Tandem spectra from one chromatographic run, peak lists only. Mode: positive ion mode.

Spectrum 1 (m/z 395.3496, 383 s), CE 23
395.350 100
214.193 2
134.027 2
114.032 2
82.111 2

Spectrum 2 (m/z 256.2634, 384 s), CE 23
256.263 100

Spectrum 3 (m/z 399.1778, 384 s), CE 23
399.178 100
381.357 1
366.346 1
317.156 1
208.791 1
182.037 1
161.144 1
150.844 1
141.171 1
134.118 2
128.115 1
116.107 1
86.900 1
57.070 1

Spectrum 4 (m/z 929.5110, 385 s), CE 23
929.511 100
647.254 1
625.276 1
286.990 21

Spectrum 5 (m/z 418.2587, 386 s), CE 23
194.193 94
182.089 100
130.037 96
97.996 88

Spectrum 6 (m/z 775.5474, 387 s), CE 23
639.717 3
460.961 3
392.433 3
386.884 4
354.719 3
339.290 20
274.868 3
228.963 6
185.077 9
184.073 100
143.975 4
93.053 3
86.097 4
83.013 3

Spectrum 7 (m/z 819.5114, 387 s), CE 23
819.511 100
481.230 1
463.219 1
184.074 1

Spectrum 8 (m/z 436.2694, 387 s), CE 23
429.680 75
416.934 100
212.198 95
211.171 81
120.886 83
95.010 76
60.039 93

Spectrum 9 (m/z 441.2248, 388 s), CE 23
441.224 100
228.964 1
68.891 1

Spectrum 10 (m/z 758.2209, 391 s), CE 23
700.485 27
503.108 53
429.088 52
415.036 46
359.028 36
355.070 37
341.018 11
299.062 100
281.051 31
239.095 25
221.085 15
207.998 15
184.073 35
167.056 11

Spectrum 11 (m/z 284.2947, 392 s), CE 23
284.295 100

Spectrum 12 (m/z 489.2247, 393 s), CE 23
489.225 100
434.838 1
433.248 7
418.996 2
377.188 6
228.963 3
75.052 1

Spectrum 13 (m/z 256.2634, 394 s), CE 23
256.263 100

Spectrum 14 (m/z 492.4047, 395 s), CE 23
393.079 46
341.032 53
311.191 45
290.732 48
228.968 100
222.019 47
173.018 43
135.080 80

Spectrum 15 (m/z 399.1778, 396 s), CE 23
399.177 100
381.356 1
380.352 1
228.965 1
198.022 1
134.117 2
116.107 1
57.070 1

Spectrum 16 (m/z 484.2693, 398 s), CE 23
484.275 100
399.178 8
370.698 8
133.086 8

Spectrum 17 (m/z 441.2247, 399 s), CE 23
441.224 100
416.073 1
175.914 1

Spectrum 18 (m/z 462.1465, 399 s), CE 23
459.527 66
410.875 65
240.734 81
237.202 62
228.965 100
213.928 71
132.082 65
119.089 62
85.918 69

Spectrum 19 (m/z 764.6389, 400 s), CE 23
764.638 100
623.500 1
500.394 5
482.384 1
184.073 2

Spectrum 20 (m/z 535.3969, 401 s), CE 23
535.396 100
369.300 1

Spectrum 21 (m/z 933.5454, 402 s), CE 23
933.537 100
691.526 2
673.515 30
651.533 12
649.271 1
287.993 3
286.990 8
283.019 42

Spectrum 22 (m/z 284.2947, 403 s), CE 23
284.295 100

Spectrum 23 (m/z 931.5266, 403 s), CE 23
931.526 100
647.255 1
286.990 21

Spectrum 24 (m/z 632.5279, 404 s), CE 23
531.410 100
102.128 86
102.017 72
88.083 60

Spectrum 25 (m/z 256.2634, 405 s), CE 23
256.263 100

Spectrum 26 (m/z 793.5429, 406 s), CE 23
793.543 5
726.559 3
725.555 100
666.482 50
542.490 6
184.073 13

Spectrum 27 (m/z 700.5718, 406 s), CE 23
682.561 5
641.415 15
520.508 11
517.423 5
502.496 5
303.172 3
264.268 19
252.124 3
203.081 5
184.073 100
146.982 6

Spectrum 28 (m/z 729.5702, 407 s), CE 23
729.569 6
711.560 100
670.498 4
210.070 3
184.073 56

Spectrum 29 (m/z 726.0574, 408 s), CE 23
667.486 37
666.482 100
543.493 8
542.490 30
86.096 9

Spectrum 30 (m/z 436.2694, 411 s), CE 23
297.272 100
243.723 91
141.865 91
122.028 83
121.102 84
60.952 92

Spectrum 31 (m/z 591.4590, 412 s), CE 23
591.459 100

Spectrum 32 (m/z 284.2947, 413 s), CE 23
284.294 100

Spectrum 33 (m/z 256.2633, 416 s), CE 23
256.263 100

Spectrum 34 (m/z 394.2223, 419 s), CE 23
228.965 100
192.214 47
189.118 60
89.889 45
82.021 46
75.037 46

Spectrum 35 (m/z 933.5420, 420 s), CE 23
933.542 100
629.550 1
286.990 20

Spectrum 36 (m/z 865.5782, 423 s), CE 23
680.566 27
605.549 87
372.102 30
371.101 28
356.070 61
355.070 100
237.080 37
184.073 47

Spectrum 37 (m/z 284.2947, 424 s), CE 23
284.294 100

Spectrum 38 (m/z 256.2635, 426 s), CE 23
256.263 100

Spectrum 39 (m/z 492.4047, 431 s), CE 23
468.110 68
461.808 67
401.985 57
348.401 61
344.125 54
305.788 57
178.063 66
150.897 62
135.081 100
90.067 56
82.024 65
65.965 55
65.952 63
59.065 55

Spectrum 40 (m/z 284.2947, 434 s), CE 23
284.294 100

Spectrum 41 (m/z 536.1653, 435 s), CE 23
519.140 5
503.107 30
415.036 48
359.029 11
341.018 4
299.062 100
297.083 4
281.051 39
239.096 5
223.063 4
221.085 5
167.056 8
149.045 9

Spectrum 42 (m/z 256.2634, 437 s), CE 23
256.263 100

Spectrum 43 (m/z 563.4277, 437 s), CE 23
563.427 100

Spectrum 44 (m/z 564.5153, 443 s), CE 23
564.516 33
546.506 3
502.498 8
326.286 14
265.272 6
264.268 100

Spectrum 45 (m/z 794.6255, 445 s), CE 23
794.628 18
735.492 17
611.500 11
184.073 100
146.982 4

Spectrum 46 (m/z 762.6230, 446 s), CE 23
762.620 100
719.438 2
577.518 2
500.395 1
498.379 4
186.078 4
185.077 11
184.073 46
100.112 2

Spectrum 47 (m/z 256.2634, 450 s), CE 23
256.263 100

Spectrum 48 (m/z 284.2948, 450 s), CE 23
284.294 100

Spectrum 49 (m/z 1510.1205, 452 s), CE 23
782.567 5
767.537 19
766.533 21
762.590 3
761.587 50
760.584 52
723.492 4
185.077 5
184.073 100
164.008 4

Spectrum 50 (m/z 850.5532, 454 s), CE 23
783.570 3
782.566 100
723.492 27
599.501 7

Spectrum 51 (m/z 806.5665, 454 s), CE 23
806.575 82
763.461 18
747.491 59
623.500 45
601.518 5
184.073 100
179.982 7
146.982 7
86.096 8

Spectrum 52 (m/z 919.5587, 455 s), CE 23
873.549 11
834.593 8
813.496 11
783.569 100
782.562 17
724.492 28
723.496 7
609.307 8
603.264 7
600.502 6
504.345 30
478.331 13
343.047 14
301.001 18

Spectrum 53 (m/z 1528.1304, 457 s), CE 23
790.533 7
784.576 5
783.571 9
782.566 10
761.587 10
760.584 100
184.073 100

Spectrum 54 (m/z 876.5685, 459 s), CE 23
809.583 4
808.581 100
749.508 27
625.516 8

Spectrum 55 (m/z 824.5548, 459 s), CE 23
824.551 74
765.481 100
756.551 12
697.478 3
641.486 5
185.077 4
184.073 37
162.956 23

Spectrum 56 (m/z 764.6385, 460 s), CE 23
764.638 100
500.394 5
482.383 1
387.289 1
186.078 2
185.077 2
184.073 5
102.128 1

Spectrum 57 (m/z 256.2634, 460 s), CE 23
256.263 100

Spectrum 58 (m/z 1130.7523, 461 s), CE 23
1130.753 100

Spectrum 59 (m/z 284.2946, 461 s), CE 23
284.295 100

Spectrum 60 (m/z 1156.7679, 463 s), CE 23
1156.768 100

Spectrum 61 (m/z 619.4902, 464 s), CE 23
619.490 100

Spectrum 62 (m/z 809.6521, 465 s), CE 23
750.511 22
626.519 15
184.073 100
146.982 4

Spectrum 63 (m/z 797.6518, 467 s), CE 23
755.498 9
738.512 18
614.519 10
184.073 100
146.982 4

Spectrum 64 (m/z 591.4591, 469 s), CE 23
591.458 100

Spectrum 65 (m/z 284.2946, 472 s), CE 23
284.295 100

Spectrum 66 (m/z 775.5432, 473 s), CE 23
775.538 12
732.501 15
185.077 12
184.073 100
164.008 4

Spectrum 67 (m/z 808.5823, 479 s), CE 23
808.573 100
749.562 16
749.500 61
748.560 4
625.571 8
625.516 45
603.533 7
184.073 86
146.982 14
86.096 9

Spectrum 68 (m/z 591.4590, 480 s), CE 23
591.459 100

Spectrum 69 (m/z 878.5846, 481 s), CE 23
811.599 4
810.597 100
751.523 28
627.531 7

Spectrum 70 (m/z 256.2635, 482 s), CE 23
256.263 100

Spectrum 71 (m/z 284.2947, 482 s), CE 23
284.294 100

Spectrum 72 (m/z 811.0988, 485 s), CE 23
752.526 22
751.523 49
628.534 11
627.531 29
605.550 6
184.073 100
146.982 14
86.096 6

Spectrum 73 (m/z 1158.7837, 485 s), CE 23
1158.783 100
996.730 1

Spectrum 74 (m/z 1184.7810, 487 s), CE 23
1184.791 100
1166.769 1
1022.730 1
811.596 1
810.594 2

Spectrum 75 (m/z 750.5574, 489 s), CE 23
663.453 16
607.390 12
551.325 3
88.112 100

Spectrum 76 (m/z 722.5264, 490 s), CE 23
722.524 6
663.453 100
607.391 67
551.328 17
184.073 10

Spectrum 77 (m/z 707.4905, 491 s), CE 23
663.452 23
607.391 16
566.562 4
470.185 3
456.358 3
185.077 15
184.073 100
156.808 3
86.930 3

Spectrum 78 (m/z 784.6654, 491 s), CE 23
766.654 7
725.505 18
643.564 4
604.602 9
601.514 9
586.591 4
264.268 12
207.998 3
184.073 100
146.982 5

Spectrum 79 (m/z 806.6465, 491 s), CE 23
806.646 100
747.491 1
184.073 4

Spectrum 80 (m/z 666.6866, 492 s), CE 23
611.403 7
610.400 100
609.397 29
565.566 65
554.338 60
553.335 38
552.333 8
498.275 17
497.274 13
327.337 7
309.327 9
299.306 7
281.296 5
102.128 13

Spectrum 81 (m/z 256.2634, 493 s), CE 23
256.263 100

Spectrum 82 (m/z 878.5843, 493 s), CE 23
811.599 3
810.596 100
751.522 28
627.532 7

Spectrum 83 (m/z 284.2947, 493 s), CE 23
284.294 100

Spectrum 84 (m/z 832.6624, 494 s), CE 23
832.662 100
773.508 1
649.515 1
355.070 1
184.073 1

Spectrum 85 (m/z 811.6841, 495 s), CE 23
752.521 24
628.535 15
184.073 100
146.982 6
86.096 3

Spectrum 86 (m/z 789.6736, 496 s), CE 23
185.077 13
184.073 100

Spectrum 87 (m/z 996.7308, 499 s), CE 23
996.731 100

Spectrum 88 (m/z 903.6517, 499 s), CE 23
903.643 4
836.679 4
835.665 100
776.591 53
652.599 6

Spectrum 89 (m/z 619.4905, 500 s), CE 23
619.489 100

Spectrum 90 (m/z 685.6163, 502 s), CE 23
491.053 8
431.086 46
430.089 100
429.089 75
361.026 15
360.028 32
359.029 38
357.069 16
356.070 38
355.070 48
342.018 9
239.095 15
221.084 19
88.112 11

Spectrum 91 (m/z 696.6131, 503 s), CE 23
666.567 53
466.697 50
301.155 49
228.964 100
146.119 51
127.844 48
100.112 85
81.926 46

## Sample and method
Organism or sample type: Homo sapiens
MS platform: Thermo Orbitrap Exploris 240
Sample: time: 48 hours post infection; treatment: mock infection; material: cultured fibroblast cells; strain: HFF-hTERT fibroblasts; chromatography: Reversed phase; Phenomenex Kinetex C18 (100 x 2.1mm,2.6um); infection status: Uninfected
Title: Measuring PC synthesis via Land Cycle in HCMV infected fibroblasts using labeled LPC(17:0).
